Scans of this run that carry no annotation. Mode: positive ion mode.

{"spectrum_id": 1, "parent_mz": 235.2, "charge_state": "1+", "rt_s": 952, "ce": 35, "MZ": [85.9, 86.9], "ab": [1000, 42]}

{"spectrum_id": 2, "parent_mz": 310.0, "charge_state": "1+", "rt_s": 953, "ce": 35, "MZ": [281.9, 246.0, 267.8, 243.9, 245.0, 203.9, 247.0, 282.9, 280.9, 201.8, 208.9, 266.8, 207.9, 209.9, 268.9, 176.9, 204.9, 174.9, 202.9, 210.9, 239.8, 240.0, 217.9, 182.0, 265.8, 176.0, 180.0, 292.1, 224.8, 291.2], "ab": [1000, 642, 637, 306, 274, 269, 198, 146, 130, 128, 109, 98, 67, 64, 63, 53, 48, 46, 42, 39, 38, 38, 33, 32, 29, 28, 26, 24, 21, 20]}

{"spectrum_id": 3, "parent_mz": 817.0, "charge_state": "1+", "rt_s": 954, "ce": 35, "MZ": [439.9, 437.9, 441.8, 345.9, 440.8, 533.9, 438.9, 347.9, 242.0, 343.9, 343.7, 442.9, 619.0, 243.9, 457.6, 535.9, 531.8, 443.9, 344.8, 457.2, 620.1, 621.0, 619.4, 459.1, 346.9, 347.6, 786.4, 341.9, 459.4], "ab": [1000, 466, 443, 193, 144, 131, 124, 105, 89, 86, 78, 77, 76, 69, 69, 63, 62, 44, 33, 33, 33, 32, 31, 28, 24, 24, 24, 23, 22]}

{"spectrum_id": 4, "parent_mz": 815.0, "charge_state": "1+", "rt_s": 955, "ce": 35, "MZ": [439.8, 437.9, 441.8, 438.9, 345.9, 343.9, 533.9, 242.0, 531.9, 440.8, 441.0, 457.4, 457.7, 532.9, 619.0, 244.0, 455.5, 341.8, 347.9, 553.1, 535.8, 402.1, 737.7, 682.3, 617.1, 616.8, 738.7, 722.7, 308.1, 722.6, 455.1, 459.7, 534.8, 681.8, 804.2, 618.0], "ab": [1000, 917, 203, 170, 164, 163, 160, 130, 120, 101, 97, 69, 60, 57, 55, 53, 43, 40, 40, 37, 37, 36, 36, 31, 29, 29, 28, 26, 26, 26, 25, 24, 24, 23, 22, 22]}

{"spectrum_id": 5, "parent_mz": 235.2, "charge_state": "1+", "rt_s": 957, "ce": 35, "MZ": [85.9, 86.9], "ab": [1000, 50]}

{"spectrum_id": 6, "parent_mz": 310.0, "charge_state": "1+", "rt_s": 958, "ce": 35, "MZ": [281.9, 246.0, 267.9, 244.0, 203.8, 245.0, 246.9, 201.9, 282.9, 280.9, 209.0, 266.9, 268.9, 176.9, 208.0, 210.1, 174.9, 209.9, 202.9, 266.0, 211.0, 218.0, 239.6, 179.9, 253.0, 289.1, 224.8, 204.7, 299.3, 269.8, 239.8, 175.9, 288.1, 283.7, 269.4], "ab": [1000, 815, 715, 333, 275, 242, 174, 162, 149, 125, 110, 86, 82, 80, 75, 67, 63, 55, 51, 49, 46, 36, 35, 32, 31, 31, 29, 27, 26, 26, 26, 23, 22, 21, 21]}

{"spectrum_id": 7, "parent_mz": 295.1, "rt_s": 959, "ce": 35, "MZ": [278.0, 279.0, 180.0, 162.8, 144.9, 249.1], "ab": [1000, 87, 80, 63, 41, 36]}

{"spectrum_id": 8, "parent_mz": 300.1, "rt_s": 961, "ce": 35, "MZ": [185.0, 273.0, 257.8, 259.9, 258.9, 292.1, 283.0, 257.1, 253.9, 292.8, 280.9, 251.9, 257.6, 279.4, 213.1, 289.4, 278.5, 255.0, 110.9, 212.0, 241.4, 256.7, 265.0, 268.4, 233.3, 193.1, 197.8, 201.1, 252.8, 281.5, 274.0, 241.0, 204.4, 246.7, 259.2, 252.6], "ab": [1000, 674, 433, 308, 180, 177, 174, 151, 131, 129, 128, 116, 113, 107, 91, 88, 88, 78, 72, 70, 67, 66, 64, 62, 61, 60, 59, 59, 58, 58, 56, 56, 54, 54, 54, 53]}

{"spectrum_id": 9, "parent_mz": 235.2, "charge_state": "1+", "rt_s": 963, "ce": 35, "MZ": [86.0, 86.9], "ab": [1000, 47]}

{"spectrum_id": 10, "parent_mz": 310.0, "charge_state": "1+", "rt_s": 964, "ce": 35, "MZ": [281.9, 246.0, 267.9, 244.0, 203.9, 244.9, 246.9, 282.9, 202.0, 280.9, 201.8, 209.0, 268.9, 207.9, 176.9, 174.8, 211.1, 210.1, 266.7, 202.9, 266.9, 224.9, 239.8, 180.1, 204.9, 265.9, 208.6, 179.9, 194.8, 180.8, 252.1, 290.8, 255.0], "ab": [1000, 668, 653, 389, 280, 213, 157, 148, 129, 126, 111, 99, 79, 70, 70, 58, 55, 53, 52, 52, 47, 45, 40, 37, 32, 31, 28, 27, 24, 24, 22, 20, 20]}

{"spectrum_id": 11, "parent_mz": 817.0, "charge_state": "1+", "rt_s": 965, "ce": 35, "MZ": [439.9, 437.9, 441.9, 440.9, 533.9, 345.9, 345.7, 343.9, 439.0, 347.8, 442.9, 241.9, 531.9, 619.0, 457.3, 535.9, 457.6, 443.8, 786.2, 459.3, 660.1, 458.6, 532.8, 786.9, 617.0, 737.0, 455.2, 244.0, 536.1, 459.7, 605.7, 455.9, 535.1, 259.6, 722.0, 455.4], "ab": [1000, 482, 469, 190, 155, 142, 104, 98, 92, 81, 69, 65, 62, 60, 58, 53, 49, 48, 48, 43, 42, 41, 41, 39, 38, 37, 37, 35, 35, 33, 32, 32, 28, 28, 27, 26]}

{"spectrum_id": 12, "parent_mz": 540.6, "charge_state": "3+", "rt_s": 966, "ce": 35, "MZ": [736.3, 736.7, 737.3, 491.2, 491.4, 509.7, 525.8, 525.3, 510.1, 582.6, 491.8, 679.8, 737.9, 497.7, 626.3, 498.1, 526.1, 680.2, 497.9, 680.7, 498.7, 529.0], "ab": [1000, 736, 333, 174, 130, 102, 93, 69, 63, 58, 53, 51, 49, 44, 43, 38, 35, 35, 32, 31, 24, 21]}

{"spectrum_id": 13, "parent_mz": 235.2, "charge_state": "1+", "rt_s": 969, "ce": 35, "MZ": [85.9, 86.9], "ab": [1000, 52]}

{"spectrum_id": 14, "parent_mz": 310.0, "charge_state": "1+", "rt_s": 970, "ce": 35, "MZ": [281.9, 246.0, 267.9, 244.0, 204.0, 247.0, 245.0, 201.9, 281.0, 176.8, 282.9, 209.0, 266.9, 268.9, 210.0, 202.9, 211.0, 210.3, 180.0, 204.9, 208.0, 217.9, 268.5, 252.8, 239.7, 182.0, 224.9, 207.7, 239.9], "ab": [1000, 654, 502, 307, 173, 150, 137, 125, 113, 108, 107, 84, 73, 70, 52, 41, 33, 32, 32, 30, 30, 29, 29, 27, 25, 25, 24, 22, 21]}

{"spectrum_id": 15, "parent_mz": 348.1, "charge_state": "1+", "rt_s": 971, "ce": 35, "MZ": [169.0, 150.9, 123.0, 180.0, 185.9, 169.9, 330.6, 303.0, 123.9, 330.1], "ab": [1000, 262, 160, 113, 85, 75, 33, 27, 22, 20]}

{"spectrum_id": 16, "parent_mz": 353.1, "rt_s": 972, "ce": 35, "MZ": [311.1, 329.1, 335.0, 328.8, 185.0, 329.9, 312.0, 190.8, 312.2, 335.9, 343.9, 338.9, 328.5, 338.3, 343.1, 312.7, 333.9, 312.9, 279.1, 225.1, 331.7, 336.9, 342.4, 317.1, 319.4, 335.5, 334.1, 318.2, 332.5, 317.8, 157.9, 336.6, 329.7, 308.6, 245.0, 331.2], "ab": [1000, 471, 425, 376, 372, 250, 241, 227, 209, 177, 142, 101, 101, 96, 94, 93, 91, 90, 89, 88, 88, 84, 83, 81, 80, 80, 79, 79, 78, 78, 76, 73, 72, 69, 66, 65]}

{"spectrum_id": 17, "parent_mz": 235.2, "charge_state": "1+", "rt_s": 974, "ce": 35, "MZ": [86.0, 86.9], "ab": [1000, 48]}

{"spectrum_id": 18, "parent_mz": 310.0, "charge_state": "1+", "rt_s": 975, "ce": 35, "MZ": [281.9, 246.0, 267.8, 243.9, 203.9, 245.0, 247.0, 281.0, 282.9, 282.7, 201.9, 268.9, 208.9, 211.0, 266.9, 202.9, 210.0, 176.8, 240.0, 208.0, 210.2, 174.9, 204.9, 291.0, 268.4, 280.0, 218.0, 213.0, 225.0, 290.7], "ab": [1000, 571, 566, 279, 168, 157, 153, 114, 114, 112, 111, 96, 74, 70, 60, 53, 53, 49, 47, 47, 43, 39, 36, 30, 28, 28, 26, 26, 24, 23]}

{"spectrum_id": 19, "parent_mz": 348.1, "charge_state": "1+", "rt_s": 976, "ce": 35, "MZ": [168.9, 150.9, 123.0, 179.9, 169.9, 185.9, 330.7, 301.1, 185.6, 303.0, 235.0], "ab": [1000, 184, 142, 114, 65, 60, 45, 36, 32, 28, 25]}

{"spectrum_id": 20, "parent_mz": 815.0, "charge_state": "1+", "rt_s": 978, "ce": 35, "MZ": [439.9, 437.9, 441.8, 438.9, 345.9, 343.8, 440.9, 345.7, 533.9, 531.8, 241.9, 804.3, 347.8, 242.1, 619.0, 616.9, 455.6, 455.1, 457.6, 344.9, 617.1, 533.0, 457.2, 535.0, 795.4, 316.9, 796.4, 775.3, 341.9, 507.7, 737.7, 738.8, 737.3, 354.7, 456.7, 259.8], "ab": [1000, 847, 247, 169, 162, 155, 153, 132, 109, 102, 90, 77, 74, 71, 70, 67, 58, 57, 52, 52, 50, 42, 37, 33, 32, 31, 30, 29, 28, 28, 28, 27, 27, 27, 25, 24]}

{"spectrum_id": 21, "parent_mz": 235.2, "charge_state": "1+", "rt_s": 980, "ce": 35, "MZ": [86.0, 86.9], "ab": [1000, 57]}

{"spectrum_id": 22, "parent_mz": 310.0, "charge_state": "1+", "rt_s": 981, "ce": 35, "MZ": [281.9, 245.9, 267.8, 244.0, 203.9, 246.9, 245.0, 280.9, 282.9, 201.8, 209.0, 268.7, 176.8, 210.0, 269.0, 207.9, 267.0, 211.0, 202.9, 175.0, 180.0, 239.9, 291.0, 289.0, 216.0, 224.8, 240.9, 239.7, 265.8, 211.9, 248.0], "ab": [1000, 598, 526, 243, 219, 199, 152, 142, 111, 92, 70, 68, 63, 60, 46, 46, 45, 43, 41, 40, 31, 30, 29, 27, 26, 26, 25, 24, 22, 21, 20]}

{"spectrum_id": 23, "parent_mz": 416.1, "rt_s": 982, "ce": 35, "MZ": [151.9, 135.0, 153.0, 396.2, 403.7], "ab": [1000, 48, 39, 24, 20]}

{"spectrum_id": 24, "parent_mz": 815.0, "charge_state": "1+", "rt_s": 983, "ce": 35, "MZ": [439.9, 437.9, 533.9, 441.8, 345.9, 531.9, 438.9, 343.8, 440.9, 455.3, 440.7, 241.9, 244.0, 616.8, 619.0, 739.3, 347.8, 341.9, 455.5, 457.4, 454.9, 457.0, 797.1, 535.6, 535.9, 347.0, 674.7, 618.7, 682.2, 402.0, 535.4, 307.7, 621.0, 404.1, 343.5, 683.9], "ab": [1000, 790, 214, 201, 179, 171, 150, 135, 106, 90, 81, 68, 68, 67, 65, 58, 54, 53, 53, 43, 41, 39, 35, 32, 30, 29, 28, 28, 28, 28, 27, 26, 26, 24, 24, 22]}

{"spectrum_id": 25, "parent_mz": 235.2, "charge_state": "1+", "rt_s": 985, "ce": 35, "MZ": [86.0, 86.9], "ab": [1000, 60]}

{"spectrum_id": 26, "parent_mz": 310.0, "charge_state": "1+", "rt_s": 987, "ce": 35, "MZ": [281.8, 246.0, 267.8, 244.0, 203.9, 245.0, 201.9, 246.9, 282.9, 280.9, 268.9, 176.9, 209.0, 208.0, 211.0, 210.0, 267.0, 266.8, 180.0, 202.9, 239.9, 224.9, 174.9, 266.0, 212.0, 181.8, 236.9, 283.8, 292.9, 292.7], "ab": [1000, 604, 572, 282, 203, 166, 130, 120, 114, 110, 104, 94, 89, 68, 60, 57, 46, 46, 44, 40, 32, 29, 28, 28, 26, 23, 23, 22, 21, 20]}

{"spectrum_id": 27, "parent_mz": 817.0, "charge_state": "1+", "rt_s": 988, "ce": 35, "MZ": [439.8, 441.9, 437.9, 440.7, 440.9, 345.9, 533.9, 343.8, 241.9, 347.9, 457.4, 457.6, 438.9, 531.9, 619.0, 535.8, 243.9, 617.1, 443.0, 786.4, 621.0, 459.3, 443.9, 344.9, 443.7, 457.0, 722.7, 720.8, 346.9, 259.9, 442.7, 620.0, 455.6, 307.9, 720.6], "ab": [1000, 443, 437, 144, 141, 139, 125, 118, 86, 85, 76, 76, 73, 71, 66, 65, 46, 40, 39, 35, 32, 31, 29, 28, 27, 26, 26, 25, 23, 22, 22, 22, 21, 20, 20]}

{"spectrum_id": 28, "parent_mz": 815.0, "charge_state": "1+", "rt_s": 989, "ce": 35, "MZ": [439.9, 437.9, 442.0, 343.9, 438.9, 345.9, 533.9, 241.9, 531.8, 441.0, 457.6, 440.8, 347.8, 535.9, 457.4, 619.1, 455.5, 455.2, 244.1, 344.8, 621.0, 720.7, 617.0, 341.9, 403.9, 618.8, 619.9, 340.1, 459.3, 456.6, 721.7, 346.9, 618.1], "ab": [1000, 775, 286, 196, 186, 146, 120, 98, 83, 83, 76, 68, 65, 63, 61, 46, 43, 39, 36, 36, 36, 36, 35, 33, 32, 29, 29, 28, 26, 22, 22, 21, 21]}

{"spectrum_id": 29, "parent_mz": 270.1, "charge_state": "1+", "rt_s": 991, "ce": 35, "MZ": [243.0, 184.9, 244.0, 225.9, 212.0, 185.9, 227.9, 226.5, 247.7, 184.0, 242.4, 203.0, 241.9, 211.8, 226.9], "ab": [1000, 270, 113, 52, 50, 32, 29, 29, 28, 28, 26, 26, 23, 21, 20]}

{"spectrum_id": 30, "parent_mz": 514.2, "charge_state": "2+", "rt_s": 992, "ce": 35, "MZ": [390.5, 390.9, 267.0], "ab": [1000, 261, 65]}

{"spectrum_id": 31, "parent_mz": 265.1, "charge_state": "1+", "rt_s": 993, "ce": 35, "MZ": [180.0, 248.0, 162.8, 144.9, 249.0, 237.9, 220.7, 181.0, 201.9], "ab": [1000, 844, 375, 141, 64, 44, 37, 36, 27]}

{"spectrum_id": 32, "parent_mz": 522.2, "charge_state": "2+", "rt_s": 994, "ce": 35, "MZ": [398.5, 548.9, 399.4, 397.5, 549.9, 355.9, 369.2, 369.4, 162.9, 400.2, 220.6, 275.0], "ab": [1000, 194, 171, 100, 59, 49, 44, 39, 30, 26, 24, 22]}

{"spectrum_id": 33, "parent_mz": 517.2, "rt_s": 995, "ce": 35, "MZ": [270.0, 392.0, 392.5, 392.2, 393.0, 391.4, 391.0], "ab": [1000, 163, 161, 149, 109, 77, 45]}

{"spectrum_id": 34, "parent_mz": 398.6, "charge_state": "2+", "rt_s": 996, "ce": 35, "MZ": [548.9, 355.9, 162.8, 549.9, 144.9, 369.4, 274.8, 275.5, 547.9, 550.9, 275.9, 356.5, 490.9, 355.4, 463.9, 546.9, 369.9, 126.9, 356.9, 220.8, 546.5, 273.9, 326.9, 355.1, 220.5, 370.5, 357.9, 368.4, 313.5, 368.2, 301.8, 340.4, 379.0, 464.9, 380.0, 202.8], "ab": [1000, 251, 237, 216, 177, 169, 153, 106, 81, 77, 70, 69, 68, 67, 64, 63, 61, 58, 53, 52, 49, 44, 37, 35, 31, 29, 28, 28, 27, 27, 26, 26, 26, 26, 25, 24]}

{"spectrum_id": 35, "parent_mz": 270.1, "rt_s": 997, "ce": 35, "MZ": [242.9, 184.9, 226.4, 243.9, 211.8, 252.9, 227.5, 226.0, 185.9, 227.1, 239.9], "ab": [1000, 420, 64, 60, 47, 37, 28, 27, 23, 22, 22]}

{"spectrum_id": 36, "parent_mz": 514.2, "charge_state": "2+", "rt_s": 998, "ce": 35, "MZ": [390.4, 390.9, 267.0], "ab": [1000, 227, 50]}

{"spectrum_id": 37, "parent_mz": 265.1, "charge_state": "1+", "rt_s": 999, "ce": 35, "MZ": [180.0, 248.0, 162.8, 144.9, 248.8, 249.0, 181.0, 220.8, 237.9, 163.9, 201.9, 84.9], "ab": [1000, 920, 428, 133, 59, 59, 58, 49, 35, 26, 21, 20]}

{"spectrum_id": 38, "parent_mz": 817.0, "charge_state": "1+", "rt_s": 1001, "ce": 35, "MZ": [439.9, 441.9, 437.9, 440.9, 345.9, 343.9, 533.9, 241.9, 347.8, 438.9, 619.0, 531.9, 457.6, 457.2, 443.8, 535.8, 244.0, 442.9, 617.1, 459.3, 459.6, 621.0, 455.6, 535.0, 341.9], "ab": [1000, 388, 379, 181, 171, 122, 108, 79, 74, 73, 62, 58, 57, 52, 46, 43, 42, 36, 32, 28, 25, 25, 23, 21, 20]}

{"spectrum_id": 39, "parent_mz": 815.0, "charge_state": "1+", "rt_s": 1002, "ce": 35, "MZ": [439.8, 437.9, 441.8, 343.9, 438.8, 345.9, 534.0, 533.8, 531.9, 440.8, 241.9, 455.4, 618.9, 457.2, 457.6, 341.9, 616.9, 243.9, 347.9, 535.8, 621.0, 454.9, 722.8, 459.5, 340.0, 551.8, 738.8], "ab": [1000, 863, 200, 144, 129, 129, 113, 109, 107, 83, 82, 76, 61, 59, 58, 37, 37, 36, 32, 26, 24, 23, 22, 21, 21, 21, 20]}

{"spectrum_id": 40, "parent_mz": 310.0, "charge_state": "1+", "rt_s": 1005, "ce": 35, "MZ": [281.9, 267.8, 245.9, 244.0, 203.9, 244.9, 246.9, 280.9, 282.8, 201.9, 268.9, 266.8, 209.0, 176.9, 208.0, 209.9, 175.0, 202.8, 211.0, 224.8, 269.8, 292.7, 175.8, 265.9, 180.0, 181.9, 293.0, 218.0, 205.0, 293.2, 252.9, 291.8, 280.0, 292.4, 290.8, 204.8], "ab": [1000, 719, 656, 337, 275, 256, 170, 151, 149, 124, 102, 92, 81, 77, 75, 69, 66, 54, 51, 43, 41, 39, 31, 31, 30, 30, 29, 28, 27, 27, 26, 25, 24, 22, 22, 21]}

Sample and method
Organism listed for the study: Lotus japonicus
Mass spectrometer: LTQ-FT (Thermo Fisher Scientific)
Sample: tissue: leaf; ecotype: MG-20; organism: Lotus japonicus
Title: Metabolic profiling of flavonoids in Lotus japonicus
